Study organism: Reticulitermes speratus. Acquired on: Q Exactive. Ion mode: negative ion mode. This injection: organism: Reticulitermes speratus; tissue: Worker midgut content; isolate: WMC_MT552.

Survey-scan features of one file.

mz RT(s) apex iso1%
486.7881 1546 1.4e4 -
343.1244 1549 1.6e4 -
453.8828 1549 1.6e4 -
459.8049 1549 1.4e4 -
254.9394 1549 1.4e4 -
557.4443 1549 1.4e4 -
507.7997 1551 2.0e4 -
268.0072 1551 1.8e4 -
406.8478 1551 1.5e4 -
290.9340 1551 1.4e4 -
307.8902 1553 2.0e4 -
334.8651 1553 1.4e4 -
542.8217 1555 2.1e4 -
607.2465 1557 1.8e4 -
346.8729 1557 1.5e4 -
480.1703 1557 1.4e4 -
434.8722 1559 2.1e4 -
521.2139 1559 2.0e4 -
480.8516 1559 1.5e4 -
495.8439 1562 1.5e4 -
488.8791 1562 1.5e4 -
395.8645 1562 1.4e4 -
374.8461 1566 1.7e4 -
292.9871 1566 1.7e4 -
468.8956 1566 1.4e4 -
547.1543 1569 1.5e4 -
555.7983 1570 1.5e4 -
524.8489 1572 4.0e4 -
443.8654 1572 1.5e4 -
432.8559 1574 1.6e4 -
520.7771 1574 1.5e4 -
442.8335 1574 1.4e4 -
630.8018 1575 1.5e4 -
576.4243 1577 2.5e4 -
424.8679 1579 1.5e4 -
592.3988 1579 1.4e4 -
412.8649 1580 2.8e4 -
354.9575 1580 2.3e4 -
485.8400 1580 1.4e4 -
376.8911 1583 1.5e4 -
